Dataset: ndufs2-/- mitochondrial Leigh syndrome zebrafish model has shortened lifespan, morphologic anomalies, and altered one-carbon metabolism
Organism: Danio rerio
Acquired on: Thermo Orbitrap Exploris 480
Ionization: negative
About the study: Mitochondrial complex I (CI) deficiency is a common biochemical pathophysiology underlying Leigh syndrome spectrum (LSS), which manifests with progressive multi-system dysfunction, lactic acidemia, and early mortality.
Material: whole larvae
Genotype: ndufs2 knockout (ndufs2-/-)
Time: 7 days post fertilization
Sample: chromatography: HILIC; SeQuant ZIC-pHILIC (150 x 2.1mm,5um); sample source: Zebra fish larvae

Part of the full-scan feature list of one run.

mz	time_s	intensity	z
248.977	229	3.4e5	-
225.988	229	1.9e5	-
308.188	229	1.5e5	-
238.109	229	1.4e5	-
248.081	230	1.6e6	2
293.177	230	1.0e6	-
119.976	230	9.2e5	-
208.986	230	7.8e5	-
445.984	230	5.5e5	-
247.970	230	4.0e5	-
203.033	230	3.0e5	-
272.030	230	2.8e5	-
185.028	230	2.1e5	-
248.969	230	2.0e5	-
203.940	230	1.8e5	-
249.079	230	1.8e5	-
252.573	230	1.5e5	-
193.001	230	1.4e5	-
336.969	232	2.9e5	-
216.016	232	2.2e5	-
160.912	232	2.2e5	-
720.471	232	1.9e5	-
286.178	232	1.6e5	-
382.995	232	1.6e5	-
239.141	232	1.5e5	-
329.973	232	1.4e5	-
154.063	232	1.3e5	-
219.052	232	1.3e5	-
398.129	232	1.2e5	-
255.088	233	2.0e5	-
161.063	233	1.8e5	-
268.056	233	1.7e5	-
327.182	235	4.6e5	-
164.987	235	2.1e5	-
257.079	235	1.8e5	-
255.028	235	1.3e5	-
190.055	236	1.6e6	1
514.286	236	2.4e5	1
249.971	236	2.4e5	-
238.059	236	2.3e5	-
274.058	236	1.9e5	-
230.014	236	1.8e5	-
254.008	236	1.7e5	-
235.997	236	1.6e5	-
542.849	236	1.6e5	-
305.929	236	1.5e5	-
110.899	236	1.5e5	-
132.947	236	1.4e5	-
241.073	237	2.6e5	2
199.171	237	1.9e5	-
157.051	239	2.8e5	-
183.007	239	1.9e5	-
151.041	240	1.3e5	-
248.978	243	2.5e5	-
278.007	243	1.3e5	-
119.947	245	3.2e5	-
108.902	246	2.3e5	-
285.272	246	1.6e5	-
146.966	250	3.3e5	-
134.895	250	1.2e5	-
133.051	252	1.6e5	-
101.025	253	1.9e6	-
204.053	255	2.3e5	-
133.992	256	2.2e6	1
300.194	257	1.5e5	-
80.965	257	1.3e5	-
134.048	269	1.2e6	-
210.018	269	2.7e5	-
760.912	269	1.2e5	-
309.096	270	6.0e5	-
741.905	270	2.8e5	2
285.272	270	2.1e5	-
167.072	270	1.3e5	-
151.008	270	1.2e5	-
266.090	272	4.1e5	-
237.092	272	1.8e5	-
257.240	272	1.5e5	-
302.067	273	2.2e6	1
326.112	273	1.0e6	1
561.273	273	3.4e5	1
329.086	273	2.4e5	-
611.382	273	1.9e5	-
273.110	273	1.5e5	-
224.166	273	1.4e5	-
147.067	275	6.0e5	-
523.256	275	3.5e5	1
201.005	275	1.8e5	-
759.291	275	1.8e5	1
367.179	275	1.5e5	-
739.907	275	1.4e5	2
254.992	276	7.1e5	1
136.992	276	2.0e5	-
291.076	276	1.4e5	-
625.361	276	1.3e5	-
720.899	278	6.4e5	2
482.255	278	3.2e5	2
156.991	279	1.6e6	-
243.063	279	1.1e6	-
85.030	279	7.0e5	-
158.083	279	5.9e5	-
